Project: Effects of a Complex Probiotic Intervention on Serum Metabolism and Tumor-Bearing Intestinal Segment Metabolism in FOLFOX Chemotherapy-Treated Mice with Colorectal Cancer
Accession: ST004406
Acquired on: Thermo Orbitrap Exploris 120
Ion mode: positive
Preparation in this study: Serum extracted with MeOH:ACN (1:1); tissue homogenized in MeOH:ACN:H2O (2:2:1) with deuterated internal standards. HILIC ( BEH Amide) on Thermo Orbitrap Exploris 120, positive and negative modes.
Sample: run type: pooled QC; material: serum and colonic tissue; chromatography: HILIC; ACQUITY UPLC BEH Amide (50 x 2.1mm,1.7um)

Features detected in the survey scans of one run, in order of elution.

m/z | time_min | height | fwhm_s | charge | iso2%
162.066 | 1.12 | 3.4e5 | 18 | - | -
317.211 | 1.12 | 3.4e5 | 8 | - | -
87.055 | 1.12 | 2.6e5 | 36 | - | -
169.061 | 1.12 | 2.6e5 | 38 | - | -
165.066 | 1.12 | 1.9e5 | 8 | - | -
337.142 | 1.12 | 1.8e5 | 29 | - | -
204.086 | 1.12 | 1.7e5 | 7 | - | -
325.018 | 1.12 | 1.6e5 | 3 | - | -
231.088 | 1.12 | 1.6e5 | 19 | - | -
283.033 | 1.12 | 1.6e5 | 3 | - | -
113.046 | 1.12 | 1.5e5 | 30 | - | -
510.356 | 1.12 | 1.4e5 | 7 | - | -
530.324 | 1.12 | 1.3e5 | 8 | - | -
832.639 | 1.12 | 1.2e5 | 7 | - | -
837.678 | 1.12 | 1.1e5 | 7 | - | -
89.035 | 1.12 | 1.0e5 | 11 | - | -
213.149 | 1.12 | 8.7e4 | 5 | - | -
363.216 | 1.13 | 1.3e6 | 6 | 1 | -
112.050 | 1.13 | 9.2e5 | 5 | - | -
335.222 | 1.13 | 6.0e5 | 9 | 1 | -
267.059 | 1.13 | 5.2e5 | 3 | - | -
96.922 | 1.13 | 3.3e5 | 8 | - | -
150.076 | 1.13 | 2.2e5 | 12 | - | -
80.948 | 1.13 | 1.9e5 | 18 | - | -
114.893 | 1.13 | 1.5e5 | 6 | - | -
339.134 | 1.13 | 1.3e5 | 16 | - | -
160.080 | 1.13 | 8.2e4 | 3 | - | -
706.595 | 1.13 | 7.6e4 | 17 | - | -
810.655 | 1.14 | 1.7e6 | 18 | - | -
257.113 | 1.14 | 1.5e6 | 5 | 1 | -
777.590 | 1.14 | 1.0e6 | 16 | 1 | -
210.133 | 1.14 | 9.8e5 | 5 | - | -
79.230 | 1.14 | 6.4e5 | 3 | - | -
79.008 | 1.14 | 5.4e5 | 3 | - | -
79.452 | 1.14 | 4.8e5 | 3 | - | -
203.081 | 1.14 | 3.9e5 | 49 | - | -
498.325 | 1.14 | 2.6e5 | 7 | - | -
132.066 | 1.14 | 1.4e5 | 27 | - | -
740.086 | 1.14 | 1.2e5 | 3 | - | -
454.294 | 1.14 | 1.0e5 | 7 | - | -
596.342 | 1.14 | 9.7e4 | 12 | - | -
98.919 | 1.14 | 8.6e4 | 4 | - | -
245.077 | 1.15 | 1.8e6 | 4 | 1 | -
718.021 | 1.15 | 5.5e5 | 21 | - | -
716.024 | 1.15 | 4.8e5 | 20 | - | -
290.002 | 1.15 | 2.7e5 | 14 | - | -
343.263 | 1.15 | 2.0e5 | 13 | - | -
91.966 | 1.15 | 2.0e5 | 9 | - | -
218.138 | 1.15 | 1.7e5 | 3 | - | -
291.999 | 1.15 | 1.6e5 | 15 | - | -
305.976 | 1.15 | 1.5e5 | 7 | - | -
299.089 | 1.15 | 1.3e5 | 27 | - | -
313.078 | 1.15 | 1.3e5 | 4 | - | -
315.107 | 1.15 | 1.2e5 | 3 | - | -
556.441 | 1.15 | 1.1e5 | 29 | - | -
508.340 | 1.15 | 1.1e5 | 5 | - | -
733.996 | 1.16 | 1.5e6 | 15 | - | -
731.999 | 1.16 | 1.2e6 | 15 | - | -
730.002 | 1.16 | 6.7e5 | 13 | - | -
739.101 | 1.16 | 5.8e5 | 11 | - | -
360.976 | 1.16 | 4.2e5 | 14 | - | -
739.988 | 1.16 | 3.2e5 | 16 | - | -
722.016 | 1.16 | 3.0e5 | 19 | - | -
737.104 | 1.16 | 2.8e5 | 12 | - | -
362.974 | 1.16 | 2.4e5 | 11 | - | -
724.529 | 1.16 | 1.8e5 | 11 | - | -
288.005 | 1.16 | 1.6e5 | 24 | - | -
364.084 | 1.16 | 1.3e5 | 7 | - | -
205.075 | 1.16 | 1.2e5 | 11 | - | -
496.340 | 1.16 | 1.1e5 | 21 | - | -
737.990 | 1.18 | 7.0e5 | 13 | - | -
741.098 | 1.18 | 6.6e5 | 11 | - | -
743.095 | 1.18 | 4.5e5 | 13 | - | -
745.093 | 1.18 | 3.1e5 | 11 | - | -
526.431 | 1.18 | 3.1e5 | 41 | - | -
156.984 | 1.18 | 2.1e5 | 11 | - | -
658.510 | 1.18 | 1.8e5 | 40 | - | -
197.973 | 1.18 | 1.8e5 | 9 | - | -
723.531 | 1.18 | 1.7e5 | 7 | - | -
89.962 | 1.18 | 1.0e5 | 13 | - | -
713.567 | 1.19 | 3.2e5 | 12 | - | -
365.550 | 1.19 | 2.3e5 | 15 | - | -
310.550 | 1.19 | 1.6e5 | 13 | - | -
884.537 | 1.19 | 1.5e5 | 5 | - | -
399.162 | 1.20 | 3.4e5 | 5 | - | -
234.040 | 1.20 | 3.2e5 | 19 | - | -
869.080 | 1.20 | 3.0e5 | 15 | - | -
97.028 | 1.20 | 2.2e5 | 9 | - | -
366.549 | 1.20 | 2.1e5 | 11 | - | -
421.549 | 1.20 | 1.9e5 | 8 | - | -
449.048 | 1.20 | 1.9e5 | 14 | - | -
496.421 | 1.20 | 1.9e5 | 40 | - | -
443.057 | 1.20 | 1.8e5 | 16 | - | -
313.545 | 1.20 | 1.6e5 | 5 | - | -
882.542 | 1.20 | 1.5e5 | 7 | - | -
716.555 | 1.20 | 1.4e5 | 9 | - | -
883.539 | 1.20 | 1.4e5 | 7 | - | -
820.071 | 1.20 | 1.3e5 | 19 | - | -
448.050 | 1.21 | 2.8e6 | 20 | - | -
552.060 | 1.21 | 2.7e6 | 15 | - | -
247.092 | 1.21 | 2.5e6 | 6 | 1 | -
499.056 | 1.21 | 2.4e6 | 21 | - | -
553.058 | 1.21 | 2.2e6 | 19 | - | -
115.050 | 1.21 | 2.1e6 | 6 | - | -
393.050 | 1.21 | 2.0e6 | 21 | - | -
873.074 | 1.21 | 1.9e6 | 17 | - | -
391.053 | 1.21 | 1.9e6 | 23 | - | -
872.076 | 1.21 | 1.7e6 | 19 | - | -
551.061 | 1.21 | 1.4e6 | 20 | - | -
289.041 | 1.21 | 1.3e6 | 21 | - | -
871.077 | 1.21 | 1.1e6 | 18 | - | -
555.055 | 1.21 | 1.1e6 | 15 | - | -
605.062 | 1.21 | 1.1e6 | 20 | 1 | 97
817.076 | 1.21 | 1.1e6 | 19 | - | -
823.067 | 1.21 | 1.1e6 | 16 | - | -
550.062 | 1.21 | 1.0e6 | 17 | - | -
658.066 | 1.21 | 1.0e6 | 21 | - | -
556.054 | 1.21 | 8.0e5 | 13 | 1 | 21
232.043 | 1.21 | 7.1e5 | 17 | - | -
1112.588 | 1.21 | 6.3e5 | 15 | - | -
609.056 | 1.21 | 6.2e5 | 20 | - | -
978.083 | 1.21 | 4.9e5 | 19 | - | -
229.082 | 1.21 | 4.7e5 | 6 | - | -
418.553 | 1.21 | 4.3e5 | 19 | - | -
397.044 | 1.21 | 4.1e5 | 16 | - | -
211.071 | 1.21 | 3.4e5 | 5 | - | -
1110.591 | 1.21 | 3.3e5 | 13 | - | -
79.896 | 1.21 | 3.1e5 | 20 | - | -
356.982 | 1.21 | 2.8e5 | 13 | - | -
88.064 | 1.21 | 2.4e5 | 11 | - | -
563.523 | 1.21 | 2.4e5 | 10 | - | -
346.038 | 1.21 | 2.2e5 | 7 | - | -
927.076 | 1.21 | 2.2e5 | 13 | - | -
199.970 | 1.21 | 1.9e5 | 13 | - | -
98.096 | 1.21 | 1.8e5 | 40 | - | -
561.526 | 1.21 | 1.8e5 | 5 | - | -
474.551 | 1.21 | 1.6e5 | 4 | - | -
601.070 | 1.21 | 1.6e5 | 15 | - | -
725.528 | 1.21 | 1.5e5 | 9 | - | -
548.067 | 1.21 | 1.3e5 | 19 | - | -
727.082 | 1.21 | 1.1e5 | 6 | - | -
284.047 | 1.21 | 1.0e5 | 9 | - | -
80.118 | 1.21 | 9.9e4 | 11 | - | -
181.037 | 1.22 | 2.4e6 | 15 | - | -
721.055 | 1.22 | 2.2e6 | 19 | 1 | -
79.230 | 1.22 | 2.0e6 | 19 | - | -
554.057 | 1.22 | 1.9e6 | 19 | - | -
497.059 | 1.22 | 1.7e6 | 21 | 1 | -
501.053 | 1.22 | 1.7e6 | 21 | - | -
79.008 | 1.22 | 1.7e6 | 19 | - | -
79.452 | 1.22 | 1.6e6 | 19 | - | -
442.059 | 1.22 | 1.5e6 | 19 | - | -
395.047 | 1.22 | 1.2e6 | 19 | - | -
735.993 | 1.22 | 1.2e6 | 13 | - | -
660.063 | 1.22 | 1.1e6 | 21 | - | -
450.047 | 1.22 | 1.0e6 | 21 | - | -
662.060 | 1.22 | 9.0e5 | 19 | - | -
79.674 | 1.22 | 8.8e5 | 19 | - | -
78.786 | 1.22 | 8.7e5 | 17 | - | -
389.056 | 1.22 | 8.6e5 | 25 | - | -
981.078 | 1.22 | 6.7e5 | 19 | 1 | 70
447.051 | 1.22 | 6.6e5 | 9 | - | -
495.062 | 1.22 | 6.6e5 | 21 | - | -
656.069 | 1.22 | 6.2e5 | 21 | - | -
825.064 | 1.22 | 5.5e5 | 15 | - | -
230.046 | 1.22 | 5.5e5 | 21 | - | -
343.005 | 1.22 | 5.3e5 | 16 | - | -
603.065 | 1.22 | 5.3e5 | 15 | - | -
1111.590 | 1.22 | 5.2e5 | 13 | - | -
358.979 | 1.22 | 4.8e5 | 13 | - | -
664.058 | 1.22 | 4.5e5 | 15 | - | -
419.552 | 1.22 | 4.5e5 | 20 | - | -
1033.083 | 1.22 | 4.3e5 | 19 | 1 | -
84.081 | 1.22 | 3.9e5 | 47 | - | -
345.002 | 1.22 | 3.8e5 | 19 | - | -
337.050 | 1.22 | 3.7e5 | 16 | - | -
452.045 | 1.22 | 3.0e5 | 16 | - | -
341.008 | 1.22 | 3.0e5 | 15 | - | -
552.560 | 1.22 | 2.9e5 | 13 | - | -
420.550 | 1.22 | 2.8e5 | 15 | - | -
1031.086 | 1.22 | 2.8e5 | 19 | - | -
312.547 | 1.22 | 2.4e5 | 13 | - | -
715.146 | 1.22 | 2.3e5 | 21 | - | -
540.447 | 1.22 | 2.1e5 | 47 | - | -
584.473 | 1.22 | 2.0e5 | 47 | - | -
141.067 | 1.22 | 2.0e5 | 11 | - | -
392.050 | 1.22 | 2.0e5 | 5 | - | -
715.128 | 1.22 | 1.9e5 | 12 | - | -
686.201 | 1.22 | 1.9e5 | 59 | - | -
925.079 | 1.22 | 1.8e5 | 5 | - | -
346.999 | 1.22 | 1.8e5 | 21 | - | -
343.041 | 1.22 | 1.8e5 | 12 | - | -
132.677 | 1.22 | 1.7e5 | 19 | - | -
564.521 | 1.22 | 1.7e5 | 9 | - | -
728.004 | 1.22 | 1.6e5 | 11 | - | -
666.055 | 1.22 | 1.6e5 | 25 | - | -
178.040 | 1.22 | 1.6e5 | 18 | - | -
286.044 | 1.22 | 1.6e5 | 18 | - | -
207.071 | 1.22 | 1.6e5 | 7 | - | -
562.524 | 1.22 | 1.6e5 | 15 | - | -
